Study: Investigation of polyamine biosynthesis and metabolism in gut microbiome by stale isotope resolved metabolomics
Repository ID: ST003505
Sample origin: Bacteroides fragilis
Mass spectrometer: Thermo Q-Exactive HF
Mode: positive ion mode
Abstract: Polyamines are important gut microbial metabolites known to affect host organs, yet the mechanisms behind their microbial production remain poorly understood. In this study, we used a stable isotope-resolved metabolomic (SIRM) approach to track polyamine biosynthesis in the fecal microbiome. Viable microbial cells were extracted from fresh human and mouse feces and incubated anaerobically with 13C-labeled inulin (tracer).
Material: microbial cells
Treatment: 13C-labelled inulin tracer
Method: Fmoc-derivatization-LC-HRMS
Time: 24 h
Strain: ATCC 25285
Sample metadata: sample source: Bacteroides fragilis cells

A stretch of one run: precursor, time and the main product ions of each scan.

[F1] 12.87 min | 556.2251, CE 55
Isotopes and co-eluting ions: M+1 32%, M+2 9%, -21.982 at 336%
# Major (above 30% of base peak)
178.0779	179.0858
# Minor (below 10%)
95.0610	112.0873	180.0891

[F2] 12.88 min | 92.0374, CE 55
# Major (above 30% of base peak)
52.0191	65.0394
# Moderate (10-30%)
71.0285	89.0025
# Minor (below 10%)
51.0540

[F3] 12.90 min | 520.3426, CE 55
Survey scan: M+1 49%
# Major (above 30% of base peak)
178.0780	179.0859
# Minor (below 10%)
65.0707	67.0550	69.0706	71.0498	93.0702	180.0889	255.7410	374.9364

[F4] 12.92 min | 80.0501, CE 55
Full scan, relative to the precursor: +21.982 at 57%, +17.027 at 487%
# Major (above 30% of base peak)
54.0347	80.0502
# Minor (below 10%)
53.0029	53.0395

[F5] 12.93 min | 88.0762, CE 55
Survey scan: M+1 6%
# Major (above 30% of base peak)
88.0763
# Minor (below 10%)
70.0659

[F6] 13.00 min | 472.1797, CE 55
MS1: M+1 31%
# Major (above 30% of base peak)
178.0779	179.0858
# Moderate (10-30%)
182.0498
# Minor (below 10%)
134.0463	165.0233	180.0892	194.0499	204.0669	304.8783

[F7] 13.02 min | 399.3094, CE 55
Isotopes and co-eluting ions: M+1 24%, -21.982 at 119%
# Major (above 30% of base peak)
67.0551	69.0707	81.0707	83.0861	93.0706	95.0862	121.1014	165.0703	262.1415	399.3091

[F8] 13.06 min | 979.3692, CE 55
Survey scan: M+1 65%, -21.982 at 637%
# Major (above 30% of base peak)
178.0780	179.0858
# Minor (below 10%)
180.0894	208.1067	279.1793	374.8428	390.2135	410.9402	468.1328	471.2387

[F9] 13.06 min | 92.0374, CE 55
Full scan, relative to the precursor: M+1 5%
# Major (above 30% of base peak)
52.0191	65.0393
# Moderate (10-30%)
54.0030	59.9310	71.0162	71.0450	73.9906	85.8720	89.0026
# Minor (below 10%)
70.9726

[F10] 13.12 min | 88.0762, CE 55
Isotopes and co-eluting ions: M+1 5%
# Major (above 30% of base peak)
88.0763
# Minor (below 10%)
70.0659	71.0693

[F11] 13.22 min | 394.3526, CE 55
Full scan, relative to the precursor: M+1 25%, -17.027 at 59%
# Major (above 30% of base peak)
57.0021	57.0707	89.0602	134.0966	169.8802	179.0856	211.9696

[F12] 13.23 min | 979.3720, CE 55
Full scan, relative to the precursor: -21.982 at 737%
# Major (above 30% of base peak)
178.0778	179.0857
# Moderate (10-30%)
279.1794
# Minor (below 10%)
180.0894	208.1060	209.2681	249.1683	254.0930	345.1562	501.2485

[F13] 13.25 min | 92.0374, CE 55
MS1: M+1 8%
# Major (above 30% of base peak)
52.0190	89.0026
# Moderate (10-30%)
59.9312	65.0394	71.0858	71.0998

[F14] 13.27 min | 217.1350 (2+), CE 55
# Major (above 30% of base peak)
57.0707	69.0707	72.9378	89.9643	90.9484	113.9642	128.9637	159.9693	172.0058	304.8719

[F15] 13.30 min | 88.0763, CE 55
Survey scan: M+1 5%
# Major (above 30% of base peak)
88.0763
# Minor (below 10%)
70.0659

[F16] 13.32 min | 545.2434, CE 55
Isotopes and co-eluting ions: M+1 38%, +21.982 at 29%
# Major (above 30% of base peak)
178.0779	179.0857
# Moderate (10-30%)
84.0814
# Minor (below 10%)
72.0816	180.0891	191.0856

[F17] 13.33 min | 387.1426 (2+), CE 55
# Major (above 30% of base peak)
57.0707	147.1169	165.0704	202.9803	304.8697
# Moderate (10-30%)
83.0500	91.0547	105.0702	448.9848	505.0483

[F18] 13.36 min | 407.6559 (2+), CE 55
# Major (above 30% of base peak)
57.0707	147.1170	202.3630	304.8645
# Moderate (10-30%)
105.0704	120.0811	127.0215	165.0699	281.2674	505.0461

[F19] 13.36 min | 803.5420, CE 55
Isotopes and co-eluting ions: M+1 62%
# Major (above 30% of base peak)
189.0160	304.8705
# Moderate (10-30%)
61.0510	178.0781	179.0858	301.1411	376.2970	380.3158	610.6908	699.6847

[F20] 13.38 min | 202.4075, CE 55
# Major (above 30% of base peak)
68.8864	69.0125	111.9001	120.0560	121.0437	130.1555	134.0716	161.0824	162.0905	175.0980

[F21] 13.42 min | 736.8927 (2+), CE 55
# Major (above 30% of base peak)
105.0340	147.1169	196.9746	212.9846	337.0237
# Moderate (10-30%)
149.0235	166.9794	179.0856	194.9743	238.9640

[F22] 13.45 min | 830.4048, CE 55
# Major (above 30% of base peak)
178.0780	179.0861
# Minor (below 10%)
61.0413	74.0710	165.0701	176.9512	304.8734	336.4113	340.3399	566.5682

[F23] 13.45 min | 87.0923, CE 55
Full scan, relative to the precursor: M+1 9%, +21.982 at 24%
# Major (above 30% of base peak)
70.0659	87.0923
# Minor (below 10%)
80.9022

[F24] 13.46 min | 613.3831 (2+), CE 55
# Major (above 30% of base peak)
105.0340	194.9740
# Moderate (10-30%)
149.0235	166.9792	196.9743	212.9847	238.9639	283.2633	311.2946	342.9904

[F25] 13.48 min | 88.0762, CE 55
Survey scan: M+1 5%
# Major (above 30% of base peak)
88.0763
# Minor (below 10%)
70.0659	80.9027

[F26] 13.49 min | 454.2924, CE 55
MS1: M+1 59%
# Major (above 30% of base peak)
73.0965	163.9525	178.0784	187.9195	204.8399	204.8506	304.8624	304.8797	430.2016	448.2667

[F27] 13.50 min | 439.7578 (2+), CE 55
# Major (above 30% of base peak)
71.0863	105.0340	178.0779	179.0857	196.9744
# Moderate (10-30%)
214.9852	304.8711
# Minor (below 10%)
168.9794	212.9847	238.9641

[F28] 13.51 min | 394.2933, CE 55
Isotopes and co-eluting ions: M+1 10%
# Major (above 30% of base peak)
149.0235	150.0269	151.0279
# Moderate (10-30%)
57.0707
# Minor (below 10%)
58.0741	71.0863	72.0897	121.0288	122.0320	152.0311

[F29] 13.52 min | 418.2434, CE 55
# Major (above 30% of base peak)
178.0779	179.0859	196.0760
# Moderate (10-30%)
169.0651	178.0652
# Minor (below 10%)
105.0339	177.0573	180.0895	197.0792	304.8789

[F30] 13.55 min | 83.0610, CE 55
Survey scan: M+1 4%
# Major (above 30% of base peak)
56.0503	64.9795	83.0610
# Minor (below 10%)
55.0551

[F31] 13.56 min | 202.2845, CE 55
# Major (above 30% of base peak)
120.0557	121.0436	122.0717	147.0935	161.0823	162.0904	170.0363	170.1090	175.0977

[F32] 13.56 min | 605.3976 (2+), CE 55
# Major (above 30% of base peak)
197.0123	202.2262	215.0232	222.9917	241.0020	353.1277
# Moderate (10-30%)
149.0234	179.0859	205.1115	304.8748

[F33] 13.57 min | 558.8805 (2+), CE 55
# Major (above 30% of base peak)
105.0340	179.0860
# Moderate (10-30%)
150.9839	166.9790	178.0780	193.9773	194.9742	212.9849	238.9639	342.9901

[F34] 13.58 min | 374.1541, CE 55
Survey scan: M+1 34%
# Major (above 30% of base peak)
178.0779	179.0856	196.0759
# Moderate (10-30%)
179.0730
# Minor (below 10%)
165.0701	166.9793	180.0891	181.0650	196.9748	304.8768

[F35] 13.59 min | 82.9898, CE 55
# Major (above 30% of base peak)
56.0503	64.9795	82.9899
# Minor (below 10%)
55.0551

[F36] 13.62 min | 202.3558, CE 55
# Major (above 30% of base peak)
51.9204	64.8826	80.8718	114.9568	126.1306	161.0821	162.0895	175.0984

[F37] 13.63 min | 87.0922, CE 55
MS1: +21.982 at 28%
# Major (above 30% of base peak)
70.0659	87.0923
# Minor (below 10%)
59.0613

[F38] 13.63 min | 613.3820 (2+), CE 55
# Major (above 30% of base peak)
105.0339	194.9739	212.9845	238.9639
# Moderate (10-30%)
149.0235	166.9791	182.9740	196.9743	220.9530	342.9904

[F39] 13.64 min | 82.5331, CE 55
# Major (above 30% of base peak)
56.0503	64.9795
# Minor (below 10%)
55.0380	55.0551	80.0583

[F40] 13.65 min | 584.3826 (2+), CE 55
# Major (above 30% of base peak)
105.0340	196.9745	214.9850
# Moderate (10-30%)
143.0003	149.0234	179.0860	194.9743	204.8092	235.0262
# Minor (below 10%)
219.9903

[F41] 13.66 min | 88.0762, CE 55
# Major (above 30% of base peak)
88.0763
# Minor (below 10%)
70.0659	72.0452	81.0156	81.0441

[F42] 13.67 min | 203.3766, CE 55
# Major (above 30% of base peak)
95.0608	107.0608	110.0717	122.0717	124.0872	134.0713	135.0665	161.0823	163.0984	164.1057

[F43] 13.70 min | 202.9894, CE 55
# Major (above 30% of base peak)
51.9816	120.0560	134.0716	161.0823	175.0979	182.9192
# Moderate (10-30%)
59.0445

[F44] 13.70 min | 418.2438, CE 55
# Major (above 30% of base peak)
178.0779	179.0859	196.0762
# Moderate (10-30%)
57.0708	71.0865	105.0341	169.0650	204.8514
# Minor (below 10%)
150.9843	304.8680

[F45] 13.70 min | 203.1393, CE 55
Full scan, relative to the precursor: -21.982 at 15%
# Major (above 30% of base peak)
71.0175	71.0601	105.9851	120.0559	134.0714	136.9538	161.0820	166.8732

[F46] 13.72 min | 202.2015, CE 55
# Major (above 30% of base peak)
60.9464	60.9690	114.9567	120.0562	134.0714	161.0824	162.0902	175.0978	178.8574
# Moderate (10-30%)
51.9552

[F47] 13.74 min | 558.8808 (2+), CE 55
# Major (above 30% of base peak)
105.0340	179.0860	194.9740
# Moderate (10-30%)
166.9791	202.4149	211.9880	212.9846	238.9637	304.8751	342.9904

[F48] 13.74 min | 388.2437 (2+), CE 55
# Major (above 30% of base peak)
57.0708	71.0862	149.0234	164.9846	165.0701	179.0854
# Moderate (10-30%)
90.9482	105.0339	166.0735	307.1346

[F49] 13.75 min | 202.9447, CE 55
# Major (above 30% of base peak)
54.9271	80.0503	93.0452	101.0873	120.0558	134.0715	160.0875	161.0826	162.0901	175.0986

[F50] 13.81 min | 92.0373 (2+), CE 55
# Major (above 30% of base peak)
52.0190	65.0394	95.0496	117.9599
# Moderate (10-30%)
65.0267	68.3920	71.1558	71.2262	71.2533	172.1653

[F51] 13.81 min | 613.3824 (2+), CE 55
# Major (above 30% of base peak)
105.0339	194.9740	238.9638
# Moderate (10-30%)
149.0234	166.9795	196.9747	212.9845	220.9535	324.9806	342.9910

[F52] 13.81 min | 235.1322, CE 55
# Major (above 30% of base peak)
55.0550	67.0550	81.0706	95.0611	95.0860	112.0873	131.9196	165.0699	177.1123	229.0006

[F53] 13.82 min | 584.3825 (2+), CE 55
# Major (above 30% of base peak)
105.0340	196.9744
# Moderate (10-30%)
102.0919	145.0160	149.0235	194.9741	214.9849	311.2948	312.2977
# Minor (below 10%)
235.0266

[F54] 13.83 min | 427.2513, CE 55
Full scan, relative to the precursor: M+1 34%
# Major (above 30% of base peak)
213.0066	214.9859	229.0016	232.9966
# Moderate (10-30%)
179.0857	197.0117	198.9910	230.9809	247.0122	248.9914

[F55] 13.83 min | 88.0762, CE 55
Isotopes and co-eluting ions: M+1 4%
# Major (above 30% of base peak)
88.0763
# Minor (below 10%)
70.0659

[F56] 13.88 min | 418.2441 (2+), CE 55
# Major (above 30% of base peak)
71.0863	179.0854	207.3656	249.0676
# Moderate (10-30%)
105.0339	250.0705	251.0471	306.1331	389.9577	647.6095

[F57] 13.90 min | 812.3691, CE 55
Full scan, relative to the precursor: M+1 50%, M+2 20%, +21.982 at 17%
# Major (above 30% of base peak)
178.0778	179.0856
# Minor (below 10%)
72.0815	113.0713	155.1180	180.0890

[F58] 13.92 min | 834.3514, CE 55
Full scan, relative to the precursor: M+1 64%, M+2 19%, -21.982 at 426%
# Major (above 30% of base peak)
178.0781	179.0862
# Moderate (10-30%)
119.9272	612.9554	630.3578	667.1512	774.8274

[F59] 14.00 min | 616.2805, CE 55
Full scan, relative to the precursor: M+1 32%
# Major (above 30% of base peak)
178.0779	179.0858
# Minor (below 10%)
113.0713	155.1181	180.0891	304.8688

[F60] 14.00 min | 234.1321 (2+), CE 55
# Major (above 30% of base peak)
304.8689
# Moderate (10-30%)
65.5280	65.5588	71.0753	79.0549	81.0705	95.0861	110.0718	165.0700	217.3432

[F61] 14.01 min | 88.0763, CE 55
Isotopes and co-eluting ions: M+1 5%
# Major (above 30% of base peak)
88.0763
# Minor (below 10%)
51.0508	70.0659

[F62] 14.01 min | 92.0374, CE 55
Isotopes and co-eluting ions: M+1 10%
# Major (above 30% of base peak)
52.0191
# Moderate (10-30%)
56.0657	59.9309	63.0766	65.0394	68.0188	78.9992

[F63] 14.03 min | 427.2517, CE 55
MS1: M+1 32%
# Major (above 30% of base peak)
213.0067	214.9859	229.0017	232.9966
# Moderate (10-30%)
197.0118	198.9911	230.9810	247.0121	248.9914
# Minor (below 10%)
202.1214

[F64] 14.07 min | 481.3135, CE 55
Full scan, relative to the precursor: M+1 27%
# Major (above 30% of base peak)
60.9105	178.0778	179.0856	302.8539
# Moderate (10-30%)
68.0839	154.0257	175.0704	194.2067	211.9690	304.0995

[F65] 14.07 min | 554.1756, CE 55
# Major (above 30% of base peak)
91.0579	225.0431
# Moderate (10-30%)
57.0707	73.0476	205.0889	266.9993	268.9786	285.0103	299.0623	304.8701

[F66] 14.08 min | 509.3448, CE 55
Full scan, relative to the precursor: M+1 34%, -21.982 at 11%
# Major (above 30% of base peak)
178.0779	179.0864	180.0894	203.8208	203.8322	282.2791	304.8701	509.3455
# Moderate (10-30%)
57.0708	314.7206

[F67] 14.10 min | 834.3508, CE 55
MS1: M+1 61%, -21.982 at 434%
# Major (above 30% of base peak)
178.0779	179.0859
# Moderate (10-30%)
304.8786
# Minor (below 10%)
70.9260	74.0287	180.0886	219.0782	272.1142	390.2160	490.9783

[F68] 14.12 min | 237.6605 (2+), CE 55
# Major (above 30% of base peak)
55.0551	57.0707	69.0706	72.9379	81.0705	83.0862	89.9643	95.0860	167.0856	181.0648

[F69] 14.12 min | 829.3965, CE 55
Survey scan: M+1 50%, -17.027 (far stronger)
# Major (above 30% of base peak)
178.0779	179.0857
# Minor (below 10%)
72.0815	113.0712	155.1180	180.0892	198.1238	304.8721

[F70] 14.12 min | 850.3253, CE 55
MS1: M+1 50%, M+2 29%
# Major (above 30% of base peak)
71.0517	77.1052	178.0781	179.0856	208.1162	270.8900	304.8731	396.7868	848.5956
# Moderate (10-30%)
500.7016

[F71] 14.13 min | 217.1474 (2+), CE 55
# Major (above 30% of base peak)
89.9641	95.0861	105.0340	107.0859	109.1015	119.0858	138.9948	147.1167	161.1322	166.9786

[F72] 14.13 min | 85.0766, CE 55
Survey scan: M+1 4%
# Major (above 30% of base peak)
85.0766
# Moderate (10-30%)
50.9277	58.0660	68.0503

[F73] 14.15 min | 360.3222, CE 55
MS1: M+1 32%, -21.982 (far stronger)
# Major (above 30% of base peak)
66.0467	78.0019	111.8564	129.0184	205.1340	207.1925	304.8642	304.8815	332.1606

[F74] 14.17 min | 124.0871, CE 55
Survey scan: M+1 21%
# Major (above 30% of base peak)
124.0872
# Moderate (10-30%)
81.0454	83.0611
# Minor (below 10%)
54.0347	56.0503	68.0503	80.0502	82.0532	97.0768	107.0609

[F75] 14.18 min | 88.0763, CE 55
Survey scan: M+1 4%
# Major (above 30% of base peak)
88.0763
# Minor (below 10%)
52.9525	70.0659

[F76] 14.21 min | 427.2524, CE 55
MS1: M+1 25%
# Major (above 30% of base peak)
213.0067	214.9859	229.0016	232.9965
# Moderate (10-30%)
165.0912	197.0118	198.9912	230.9810	247.0123	248.9915

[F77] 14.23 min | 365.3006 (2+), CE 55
# Major (above 30% of base peak)
63.1351	65.6638	69.0707	71.0532	84.3164	206.5383	304.8741	321.2892	352.3606	432.8630

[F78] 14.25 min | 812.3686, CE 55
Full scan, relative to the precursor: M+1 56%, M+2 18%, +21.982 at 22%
# Major (above 30% of base peak)
178.0778	179.0856
# Minor (below 10%)
72.0815	84.0814	102.0554	113.0713	155.1180	180.0890

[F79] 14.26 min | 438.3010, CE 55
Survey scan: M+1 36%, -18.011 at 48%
# Major (above 30% of base peak)
89.9643	178.0777	179.0858
# Moderate (10-30%)
72.9379	100.0762	113.9642	128.9638	131.9747	159.9694	173.9849

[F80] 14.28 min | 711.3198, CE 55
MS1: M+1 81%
# Major (above 30% of base peak)
165.0701	179.0858
# Moderate (10-30%)
178.0779
# Minor (below 10%)
69.0707	86.0971	166.0733	180.0889

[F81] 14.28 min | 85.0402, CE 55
# Major (above 30% of base peak)
85.0403
# Moderate (10-30%)
58.0661	68.0502	80.9292

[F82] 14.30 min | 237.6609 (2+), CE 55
# Major (above 30% of base peak)
55.0551	67.0550	69.0707	81.0706	83.0862	95.0861
# Moderate (10-30%)
57.0708	89.9643	167.0859	172.0058

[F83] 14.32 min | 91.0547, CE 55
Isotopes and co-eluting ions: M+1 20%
# Major (above 30% of base peak)
91.0548
# Moderate (10-30%)
65.0394
# Minor (below 10%)
52.0191	57.9357	63.0238	71.0841	88.0047

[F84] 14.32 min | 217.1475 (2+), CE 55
# Major (above 30% of base peak)
55.0550	69.0706	89.9642	90.9485	110.0718	138.9949	147.0664	148.0872	149.0822	175.0979

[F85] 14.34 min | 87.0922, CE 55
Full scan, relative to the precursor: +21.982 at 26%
# Major (above 30% of base peak)
70.0659	87.0923
# Minor (below 10%)
69.0707	71.0851

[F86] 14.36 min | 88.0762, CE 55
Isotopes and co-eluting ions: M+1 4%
# Major (above 30% of base peak)
88.0763
# Minor (below 10%)
70.0658

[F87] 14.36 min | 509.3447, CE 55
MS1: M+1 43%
# Major (above 30% of base peak)
174.0062	178.0779	179.0860	188.0217	254.2479	282.2803	304.8711
# Moderate (10-30%)
95.0859	98.0266	179.8814

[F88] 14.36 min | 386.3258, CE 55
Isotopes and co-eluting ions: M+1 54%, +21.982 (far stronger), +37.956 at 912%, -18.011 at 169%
# Major (above 30% of base peak)
55.0552	60.9205	69.0707	72.9380	83.0864	89.9643	165.0701	178.0781	179.0862	304.8739

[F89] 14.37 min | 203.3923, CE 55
# Major (above 30% of base peak)
111.0798	121.0429	122.0716	124.0873	135.0665	147.0800	149.0827	156.0206	161.0825	162.1033

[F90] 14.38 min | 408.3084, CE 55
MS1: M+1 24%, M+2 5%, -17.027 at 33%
# Major (above 30% of base peak)
81.0191	94.0269	209.0279
# Moderate (10-30%)
78.0536	142.8853	164.1054	234.7373	281.9691	305.8203	354.0292

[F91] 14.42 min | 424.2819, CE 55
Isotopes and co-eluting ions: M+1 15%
# Major (above 30% of base peak)
80.9839	81.0112	95.0860	178.0779	179.0856	304.8766

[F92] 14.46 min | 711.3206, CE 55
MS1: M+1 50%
# Major (above 30% of base peak)
165.0701	179.0858
# Moderate (10-30%)
178.0779
# Minor (below 10%)
69.0706	86.0971	166.0736	180.0891

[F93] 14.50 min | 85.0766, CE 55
# Major (above 30% of base peak)
68.0502	85.0767
# Moderate (10-30%)
57.0455	58.0660
# Minor (below 10%)
65.9794

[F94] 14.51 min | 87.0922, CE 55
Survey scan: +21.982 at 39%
# Major (above 30% of base peak)
70.0659	87.0923
# Minor (below 10%)
64.8939

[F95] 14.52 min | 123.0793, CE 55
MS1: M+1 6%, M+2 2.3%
# Major (above 30% of base peak)
54.0347	70.9982	74.0599	80.0500	81.0453	81.0706	82.0531	83.0611	95.0610	97.0765

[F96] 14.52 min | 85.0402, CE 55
# Major (above 30% of base peak)
85.0403
# Moderate (10-30%)
58.0660	68.0502
# Minor (below 10%)
50.0324	70.9768

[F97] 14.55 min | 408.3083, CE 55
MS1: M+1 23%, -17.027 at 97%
# Major (above 30% of base peak)
81.0191	81.0650	94.0268	304.8716
# Moderate (10-30%)
54.0191	65.8862	82.8786	196.0502	274.0659

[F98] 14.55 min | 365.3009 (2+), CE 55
# Major (above 30% of base peak)
69.0707	71.0865	74.2462	89.9642	179.0862	207.4644	207.4738	271.8408	304.8734	596.3451

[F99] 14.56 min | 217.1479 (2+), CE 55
# Major (above 30% of base peak)
89.9643	134.0713	135.0668	138.9947	149.0824	158.0714	175.0983	177.1013	206.0267	304.8694

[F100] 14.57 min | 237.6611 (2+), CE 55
# Major (above 30% of base peak)
55.0551	57.0707	67.0550	69.0707	81.0706	83.0862	89.9643	95.0862
# Moderate (10-30%)
90.9485	304.8672
